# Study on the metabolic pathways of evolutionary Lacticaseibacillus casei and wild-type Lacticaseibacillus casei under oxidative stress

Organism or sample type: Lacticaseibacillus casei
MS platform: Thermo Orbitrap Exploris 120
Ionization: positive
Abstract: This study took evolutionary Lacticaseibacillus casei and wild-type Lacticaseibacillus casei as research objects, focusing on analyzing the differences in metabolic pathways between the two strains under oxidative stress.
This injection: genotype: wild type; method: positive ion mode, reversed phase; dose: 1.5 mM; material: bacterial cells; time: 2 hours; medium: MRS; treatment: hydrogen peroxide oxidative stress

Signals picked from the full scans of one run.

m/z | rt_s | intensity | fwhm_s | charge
747.3722 | 247 | 2.0e6 | 2 | 1
90.5069 | 249 | 5.3e6 | 15 | -
91.5046 | 249 | 1.9e6 | 15 | -
227.1754 | 249 | 2.5e6 | 41 | -
183.0781 | 250 | 3.9e6 | 2 | 1
83.0604 | 250 | 3.2e6 | 1 | -
102.0338 | 250 | 2.4e6 | 25 | -
118.0863 | 251 | 8.9e6 | 46 | -
90.5069 | 251 | 5.3e6 | 2 | -
83.0604 | 251 | 3.0e6 | 2 | -
301.2487 | 251 | 2.0e6 | 2 | 1
90.5070 | 252 | 5.6e6 | 1 | -
83.0604 | 253 | 2.9e6 | 4 | -
102.0339 | 253 | 2.3e6 | 3 | -
329.2549 | 254 | 3.0e6 | 2 | 1
171.1492 | 254 | 1.9e6 | 3 | 1
224.1281 | 255 | 3.7e6 | 49 | -
102.0338 | 256 | 2.5e6 | 3 | -
90.5069 | 257 | 6.6e6 | 5 | -
102.0338 | 257 | 2.5e6 | 3 | -
136.0757 | 259 | 3.2e6 | 3 | 1
309.0871 | 259 | 3.9e6 | 2 | 1
262.2377 | 260 | 5.0e6 | 2 | 1
83.0604 | 260 | 2.8e6 | 5 | -
102.0338 | 262 | 2.6e6 | 5 | -
90.5069 | 262 | 8.0e6 | 3 | -
306.2428 | 262 | 3.8e6 | 2 | 1
99.5123 | 262 | 3.4e6 | 24 | -
83.0604 | 262 | 3.0e6 | 4 | -
91.5047 | 262 | 3.1e6 | 2 | -
269.1360 | 263 | 7.9e6 | 3 | 1
247.1540 | 263 | 4.5e6 | 3 | 1
245.0809 | 263 | 2.4e6 | 2 | 1
292.2119 | 263 | 2.2e6 | 3 | -
136.0757 | 264 | 5.9e6 | 2 | 1
91.5047 | 264 | 3.3e6 | 3 | -
90.5069 | 264 | 8.7e6 | 3 | -
91.5047 | 267 | 3.6e6 | 2 | -
244.1907 | 267 | 7.6e6 | 2 | 1
226.1801 | 267 | 7.3e6 | 2 | 1
83.0604 | 267 | 3.2e6 | 7 | -
90.5069 | 268 | 9.1e6 | 4 | -
102.0339 | 268 | 2.4e6 | 4 | -
173.1649 | 268 | 2.9e6 | 2 | 1
295.2269 | 269 | 2.7e6 | 3 | 1
90.5069 | 270 | 8.9e6 | 2 | -
102.0338 | 271 | 2.3e6 | 2 | -
91.5047 | 272 | 3.8e6 | 2 | -
357.2861 | 272 | 5.6e6 | 2 | 1
90.5069 | 274 | 1.1e7 | 4 | -
91.5046 | 274 | 4.0e6 | 2 | -
90.5069 | 275 | 1.1e7 | 1 | -
943.5267 | 276 | 7.8e6 | 2 | 1
90.5069 | 277 | 1.1e7 | 1 | -
91.5046 | 277 | 4.7e6 | 3 | -
83.0604 | 278 | 3.7e6 | 3 | -
102.0338 | 278 | 2.4e6 | 7 | -
90.5069 | 278 | 1.3e7 | 2 | -
163.0389 | 278 | 7.5e6 | 3 | 1
195.0651 | 278 | 2.6e6 | 3 | 1
255.0764 | 278 | 4.0e6 | 2 | 1
378.3213 | 278 | 1.2e7 | 3 | 1
370.2740 | 279 | 2.2e6 | 2 | 1
422.3475 | 279 | 6.0e6 | 2 | 1
102.0338 | 279 | 2.6e6 | 3 | -
100.5099 | 279 | 2.2e6 | 6 | -
83.0604 | 280 | 3.7e6 | 4 | -
81.5206 | 280 | 2.2e6 | 3 | -
406.3525 | 280 | 4.5e6 | 2 | 1
113.0168 | 280 | 3.7e6 | 1 | -
362.3263 | 281 | 1.4e7 | 2 | 1
81.5205 | 281 | 2.1e6 | 5 | -
232.1331 | 281 | 7.9e6 | 9 | -
118.0862 | 281 | 7.3e6 | 6 | -
913.5150 | 281 | 3.1e6 | 2 | 1
99.5122 | 282 | 5.4e6 | 2 | -
83.0604 | 282 | 3.8e6 | 2 | -
288.2547 | 282 | 5.4e6 | 2 | 1
301.2849 | 282 | 2.1e6 | 2 | 1
288.2729 | 282 | 2.0e6 | 1 | -
113.0168 | 283 | 3.4e6 | 1 | -
190.1225 | 283 | 7.6e6 | 2 | 1
272.2582 | 283 | 3.5e6 | 2 | 1
112.5198 | 284 | 1.9e6 | 8 | -
113.0166 | 284 | 3.9e6 | 3 | -
90.5069 | 285 | 1.4e7 | 3 | -
91.5046 | 285 | 5.8e6 | 5 | -
187.1262 | 285 | 2.0e6 | 2 | 1
83.0603 | 285 | 4.1e6 | 3 | -
101.0709 | 285 | 2.6e6 | 35 | -
102.0338 | 285 | 2.1e6 | 7 | -
332.3156 | 285 | 3.3e6 | 2 | 1
113.0166 | 285 | 4.0e6 | 3 | -
373.2736 | 286 | 5.0e6 | 2 | 1
149.0232 | 286 | 4.0e6 | 1 | 1
409.2948 | 286 | 2.8e6 | 2 | 1
101.0709 | 286 | 2.3e6 | 1 | -
223.0963 | 287 | 5.4e6 | 2 | 1
118.0862 | 287 | 6.6e6 | 3 | -
238.1258 | 288 | 2.8e6 | 2 | 1
228.1956 | 288 | 6.6e6 | 4 | 1
184.9855 | 288 | 6.5e6 | 78 | 1
91.5046 | 288 | 5.5e6 | 4 | -
288.2728 | 288 | 4.5e6 | 2 | -
288.2619 | 288 | 2.0e6 | 2 | -
288.3107 | 288 | 5.4e6 | 2 | -
83.0603 | 288 | 3.9e6 | 3 | -
112.5198 | 288 | 2.3e6 | 4 | -
99.5122 | 289 | 5.7e6 | 17 | -
286.2739 | 289 | 3.9e6 | 3 | 1
332.3158 | 289 | 1.0e7 | 2 | 1
113.0169 | 289 | 3.9e6 | 1 | -
100.5099 | 289 | 2.3e6 | 7 | -
279.0932 | 290 | 2.8e6 | 3 | 1
385.3173 | 291 | 5.1e6 | 2 | 1
118.0862 | 291 | 6.9e6 | 15 | -
302.2689 | 291 | 2.7e6 | 2 | 1
100.5099 | 291 | 2.0e6 | 2 | -
112.5199 | 291 | 2.0e6 | 4 | -
198.1852 | 292 | 8.4e6 | 2 | 1
286.2741 | 293 | 1.0e7 | 2 | 1
373.2737 | 295 | 2.0e6 | 2 | 1
83.0604 | 295 | 2.6e6 | 4 | -
302.2689 | 295 | 3.2e6 | 3 | 1
100.5099 | 295 | 2.0e6 | 3 | -
214.0895 | 296 | 9.6e6 | 3 | 1
158.1539 | 296 | 7.1e6 | 2 | 1
411.3329 | 296 | 2.0e6 | 2 | 1
225.1960 | 297 | 2.4e6 | 2 | 1
357.2787 | 298 | 5.1e6 | 2 | 1
83.0604 | 298 | 3.0e6 | 3 | -
362.3264 | 298 | 3.7e6 | 2 | 1
211.0864 | 298 | 7.4e6 | 2 | 1
113.0166 | 298 | 4.4e6 | 15 | -
346.3315 | 298 | 2.8e6 | 2 | 1
297.2423 | 299 | 1.4e7 | 4 | 1
318.3002 | 299 | 1.3e7 | 2 | 1
258.2790 | 299 | 2.1e6 | 2 | 1
91.5046 | 301 | 6.6e6 | 12 | -
83.0604 | 301 | 2.9e6 | 3 | -
112.5198 | 302 | 2.2e6 | 8 | -
91.5046 | 303 | 6.2e6 | 2 | -
100.5099 | 303 | 2.4e6 | 3 | -
124.0869 | 303 | 2.1e6 | 6 | -
172.1695 | 304 | 4.8e6 | 2 | 1
112.5199 | 304 | 2.2e6 | 3 | -
89.5067 | 304 | 3.0e6 | 33 | -
83.0604 | 304 | 2.9e6 | 4 | -
284.9108 | 304 | 2.8e6 | 65 | -
111.5218 | 304 | 7.0e6 | 85 | -
91.5046 | 304 | 5.7e6 | 3 | -
313.2373 | 304 | 2.8e6 | 3 | 1
295.2267 | 304 | 2.7e6 | 5 | 1
277.2160 | 305 | 3.0e6 | 4 | 1
415.2115 | 305 | 2.8e6 | 2 | 1
422.2748 | 306 | 1.9e6 | 2 | 1
83.0604 | 307 | 2.9e6 | 3 | -
360.3473 | 307 | 2.9e6 | 2 | 1
112.5199 | 307 | 2.2e6 | 3 | -
297.1672 | 307 | 1.9e6 | 2 | 1
332.3159 | 308 | 8.4e6 | 2 | 1
314.3054 | 308 | 2.1e6 | 3 | 1
100.5099 | 309 | 2.3e6 | 36 | -
304.2999 | 309 | 1.0e7 | 2 | 1
90.5069 | 309 | 1.5e7 | 6 | -
83.0604 | 309 | 2.6e6 | 3 | -
312.2534 | 310 | 3.0e6 | 6 | 1
314.3054 | 311 | 2.4e6 | 2 | 1
110.0204 | 311 | 3.4e6 | 2 | -
421.3174 | 311 | 1.3e7 | 2 | 1
387.1932 | 311 | 2.8e6 | 2 | 1
398.2415 | 312 | 9.4e6 | 2 | 1
83.0604 | 312 | 2.9e6 | 3 | -
91.5046 | 314 | 6.0e6 | 12 | -
215.1575 | 314 | 2.9e6 | 2 | 1
437.1933 | 315 | 9.9e6 | 3 | 1
846.4421 | 315 | 4.8e6 | 2 | 1
297.2423 | 315 | 1.3e7 | 5 | 1
315.2529 | 315 | 4.2e6 | 2 | 1
112.5199 | 315 | 2.3e6 | 7 | -
227.1164 | 315 | 2.1e6 | 4 | 2
330.3366 | 315 | 3.8e6 | 2 | 1
83.0604 | 315 | 2.8e6 | 5 | -
337.2349 | 315 | 2.4e6 | 4 | 1
90.5069 | 316 | 1.5e7 | 2 | -
346.3315 | 316 | 4.8e6 | 2 | 1
323.1465 | 316 | 8.2e6 | 4 | 1
318.1911 | 316 | 6.5e6 | 4 | 1
346.2223 | 316 | 2.3e6 | 4 | 1
113.0597 | 316 | 2.2e6 | 4 | 1
112.5199 | 317 | 2.2e6 | 10 | -
90.5069 | 318 | 1.4e7 | 2 | -
83.0604 | 320 | 2.6e6 | 2 | -
90.5069 | 320 | 1.5e7 | 2 | -
846.4423 | 321 | 2.1e6 | 2 | 1
437.1934 | 321 | 7.1e6 | 3 | 1
330.3003 | 322 | 2.0e6 | 3 | 1
83.0604 | 322 | 2.7e6 | 46 | -
241.1732 | 322 | 2.1e6 | 2 | 1
90.5069 | 324 | 1.4e7 | 1 | -
90.5069 | 325 | 1.4e7 | 2 | -
177.1274 | 326 | 2.5e6 | 2 | 1
357.2788 | 327 | 9.1e6 | 2 | 1
112.5199 | 327 | 1.9e6 | 22 | -
170.0964 | 327 | 5.3e6 | 2 | 1
448.3868 | 328 | 1.9e6 | 41 | -
553.3822 | 330 | 2.3e6 | 8 | 2
228.1243 | 330 | 3.2e6 | 2 | 2
299.2581 | 330 | 1.2e7 | 2 | 1
281.2475 | 330 | 6.8e6 | 2 | 1
293.2111 | 330 | 2.0e6 | 3 | 1
440.4099 | 331 | 7.1e6 | 2 | 1
90.5069 | 332 | 1.2e7 | 3 | -
447.3834 | 333 | 5.8e6 | 40 | -
90.5069 | 334 | 1.2e7 | 3 | -
306.2428 | 334 | 9.7e6 | 2 | 1
339.2530 | 335 | 2.2e6 | 4 | 1
200.2008 | 335 | 1.2e7 | 2 | 1
253.1798 | 336 | 1.0e7 | 2 | 1
280.2635 | 336 | 2.3e6 | 3 | 1
384.3474 | 336 | 2.3e6 | 16 | -
90.5069 | 339 | 1.1e7 | 3 | -
90.5069 | 341 | 1.0e7 | 15 | -
310.2378 | 341 | 2.1e6 | 4 | 1
912.6261 | 343 | 2.4e6 | 7 | 1
267.1720 | 343 | 5.0e6 | 3 | 1
533.3848 | 345 | 3.0e6 | 6 | 2
868.5998 | 345 | 2.8e6 | 6 | 1
578.4264 | 346 | 2.0e6 | 3 | 1
534.4012 | 346 | 4.1e6 | 3 | 1
407.2769 | 346 | 1.0e7 | 3 | 1
474.3793 | 346 | 5.6e6 | 3 | 1
539.3557 | 346 | 3.4e6 | 3 | 1
446.3478 | 347 | 1.3e7 | 3 | 1
451.3031 | 347 | 9.7e6 | 3 | 1
490.3740 | 347 | 9.0e6 | 3 | 1
402.3214 | 347 | 6.1e6 | 3 | 1
430.3528 | 347 | 4.6e6 | 3 | 1
518.4053 | 347 | 3.4e6 | 3 | 1
495.3294 | 347 | 5.2e6 | 4 | 1
517.3137 | 347 | 2.5e6 | 2 | 1
512.3571 | 347 | 2.0e6 | 2 | 1
824.5732 | 347 | 2.7e6 | 7 | 1
277.2162 | 347 | 2.3e6 | 4 | -
539.5229 | 347 | 2.2e6 | 35 | -
473.2876 | 347 | 2.0e6 | 2 | 1
235.1692 | 348 | 8.0e6 | 2 | 1
511.3714 | 348 | 2.1e6 | 6 | 2
249.1849 | 349 | 3.6e6 | 2 | 1
295.2268 | 349 | 3.4e6 | 9 | 1
538.5195 | 350 | 5.6e6 | 37 | -
312.2533 | 350 | 2.7e6 | 3 | 1
414.3579 | 351 | 2.0e6 | 3 | 1
780.5470 | 351 | 2.0e6 | 6 | 1
572.4371 | 351 | 2.3e6 | 2 | 1
568.4572 | 352 | 3.0e6 | 2 | 1
528.4108 | 353 | 4.1e6 | 2 | 1
484.3845 | 353 | 5.3e6 | 2 | 1
440.3581 | 354 | 4.3e6 | 2 | 1
445.3137 | 354 | 2.1e6 | 2 | 1
396.3320 | 354 | 2.9e6 | 2 | 1
401.2875 | 354 | 2.3e6 | 2 | 1
916.6571 | 355 | 3.4e6 | 5 | 1
284.2948 | 355 | 3.5e6 | 5 | -
873.6341 | 357 | 2.4e6 | 6 | 1
297.2424 | 358 | 5.6e6 | 3 | 1
279.2319 | 358 | 5.6e6 | 3 | 1
872.6308 | 358 | 4.5e6 | 6 | -
829.6082 | 360 | 2.9e6 | 5 | 1
828.6048 | 361 | 6.1e6 | 5 | -
833.5607 | 361 | 2.4e6 | 5 | 1
209.0695 | 362 | 4.5e6 | 3 | 2
327.6321 | 362 | 2.2e6 | 2 | 2
229.5828 | 362 | 2.1e6 | 2 | 2
784.5806 | 363 | 8.5e6 | 7 | 1
789.5342 | 363 | 2.9e6 | 5 | 1
637.4323 | 364 | 2.1e6 | 4 | 2
615.4194 | 365 | 2.4e6 | 4 | -
326.1967 | 365 | 1.9e6 | 2 | 1
617.8967 | 365 | 2.1e6 | 4 | 2
272.2583 | 366 | 4.5e6 | 4 | 1
740.5534 | 367 | 6.0e6 | 5 | 1
593.4060 | 367 | 2.2e6 | 5 | 2
745.5082 | 367 | 2.5e6 | 5 | -
595.8834 | 367 | 2.4e6 | 4 | 2
228.2321 | 367 | 2.7e6 | 2 | 1
310.3105 | 369 | 2.3e6 | 4 | 1
265.2525 | 369 | 1.4e7 | 2 | 1
696.5259 | 369 | 5.5e6 | 5 | 1
226.1589 | 369 | 4.4e6 | 2 | 1
324.2897 | 369 | 3.3e6 | 2 | 1
247.2419 | 369 | 2.5e6 | 2 | 1
701.4816 | 369 | 2.4e6 | 5 | 1
409.3830 | 370 | 2.3e6 | 26 | -
652.4995 | 371 | 3.4e6 | 6 | 1
916.0666 | 374 | 3.2e6 | 12 | -
608.4738 | 374 | 2.2e6 | 4 | 1
338.3418 | 374 | 8.6e6 | 8 | 1
935.6024 | 375 | 3.2e6 | 10 | -
938.0797 | 375 | 2.9e6 | 9 | -
957.6156 | 375 | 2.3e6 | 11 | 2
383.3673 | 375 | 1.5e7 | 22 | -
628.5877 | 375 | 1.9e6 | 29 | -
916.5686 | 375 | 3.3e6 | 11 | -
895.0572 | 376 | 2.5e6 | 11 | -
917.0704 | 376 | 1.9e6 | 12 | -
913.5894 | 376 | 4.6e6 | 11 | 2
891.5762 | 377 | 6.7e6 | 11 | 1
936.1044 | 377 | 3.3e6 | 12 | 2
938.5817 | 377 | 2.4e6 | 12 | -
850.5293 | 378 | 6.5e6 | 12 | 2
870.5670 | 378 | 4.3e6 | 12 | 1
892.0783 | 378 | 6.2e6 | 11 | -
872.0404 | 378 | 5.9e6 | 12 | -
894.0534 | 378 | 4.7e6 | 12 | 2
849.0568 | 378 | 2.2e6 | 11 | -
869.5631 | 378 | 8.2e6 | 11 | 2
847.5499 | 378 | 9.5e6 | 12 | 1
828.0143 | 378 | 7.7e6 | 12 | -
850.0273 | 378 | 7.2e6 | 11 | -
530.3478 | 379 | 1.3e7 | 2 | 1
502.3166 | 379 | 1.2e7 | 2 | 1
806.0011 | 379 | 8.6e6 | 12 | -
485.2898 | 379 | 6.8e6 | 2 | 1
507.2718 | 379 | 3.5e6 | 2 | 1
473.3989 | 379 | 2.7e6 | 46 | -
826.0387 | 379 | 9.8e6 | 11 | 2
873.0443 | 379 | 3.2e6 | 11 | 2
817.5310 | 379 | 2.0e6 | 12 | 2
852.5005 | 379 | 2.0e6 | 9 | -
848.0519 | 380 | 8.7e6 | 12 | -
828.5162 | 380 | 7.3e6 | 12 | 2
872.5424 | 380 | 5.6e6 | 12 | -
803.5238 | 380 | 1.3e7 | 12 | 2
825.5370 | 380 | 1.1e7 | 12 | -
784.9922 | 380 | 4.1e6 | 12 | -
827.0436 | 380 | 2.5e6 | 10 | -
795.5173 | 380 | 2.1e6 | 12 | 2
750.9848 | 380 | 2.1e6 | 11 | -
839.5449 | 380 | 2.0e6 | 11 | -
772.9980 | 381 | 2.2e6 | 10 | 2
299.2581 | 381 | 7.0e6 | 3 | 1
281.2475 | 381 | 3.2e6 | 3 | 1
786.4608 | 381 | 2.2e6 | 9 | 1
782.0125 | 381 | 1.0e7 | 12 | 1
783.9881 | 381 | 8.5e6 | 12 | -
804.5276 | 381 | 6.2e6 | 12 | 2
807.0051 | 381 | 4.6e6 | 12 | -
795.0111 | 381 | 2.3e6 | 12 | -
830.4868 | 381 | 2.0e6 | 11 | -
898.5844 | 381 | 1.9e6 | 12 | -
762.4768 | 382 | 6.1e6 | 12 | -
759.4978 | 382 | 1.2e7 | 12 | 1
737.4846 | 382 | 9.8e6 | 12 | 2
806.5031 | 382 | 7.1e6 | 12 | -
784.4902 | 382 | 7.1e6 | 11 | -
739.9622 | 382 | 7.1e6 | 12 | 1
384.3707 | 382 | 4.4e6 | 26 | -
781.5106 | 383 | 1.2e7 | 13 | 1
715.4714 | 383 | 8.2e6 | 12 | -
877.0728 | 383 | 2.5e6 | 12 | 1
728.9715 | 383 | 1.9e6 | 10 | 2
761.9753 | 383 | 8.5e6 | 11 | -
284.2947 | 383 | 7.7e6 | 4 | 1
718.4506 | 383 | 4.5e6 | 11 | -
759.9994 | 383 | 9.1e6 | 11 | 1
400.3656 | 383 | 2.1e6 | 28 | -
762.9791 | 384 | 3.8e6 | 11 | -
715.9732 | 384 | 7.1e6 | 11 | 2
693.4580 | 384 | 6.0e6 | 11 | 2
717.9491 | 384 | 5.8e6 | 11 | 1
740.4641 | 384 | 5.7e6 | 12 | 1
671.4455 | 384 | 4.0e6 | 11 | 2
673.9228 | 384 | 3.0e6 | 9 | 2
336.3260 | 385 | 7.1e6 | 3 | 1
696.4378 | 385 | 3.2e6 | 12 | 2
876.5712 | 385 | 2.7e6 | 9 | -
732.5487 | 385 | 2.0e6 | 3 | 1
738.4884 | 385 | 4.2e6 | 12 | 1
855.0597 | 385 | 3.0e6 | 11 | 2
649.4304 | 385 | 2.5e6 | 7 | -
688.5215 | 386 | 2.7e6 | 2 | 1
399.3622 | 386 | 6.4e6 | 26 | -
833.5487 | 386 | 2.0e6 | 13 | -
788.5183 | 386 | 4.0e6 | 13 | -
767.0073 | 386 | 3.5e6 | 13 | -
695.9360 | 386 | 4.1e6 | 12 | -
854.5580 | 386 | 3.4e6 | 12 | -
835.0220 | 386 | 2.6e6 | 12 | 2
214.2165 | 386 | 2.0e6 | 2 | -
644.4948 | 387 | 5.0e6 | 2 | 1
810.5316 | 387 | 4.0e6 | 12 | 2
857.0348 | 387 | 2.2e6 | 13 | 2
832.5449 | 387 | 3.7e6 | 10 | -
694.4621 | 387 | 2.4e6 | 9 | 2
600.4685 | 388 | 7.0e6 | 2 | 1
813.0090 | 388 | 3.0e6 | 12 | 2
457.2867 | 388 | 5.8e6 | 4 | 1
766.5054 | 388 | 4.1e6 | 13 | -
502.3444 | 388 | 3.6e6 | 4 | 1
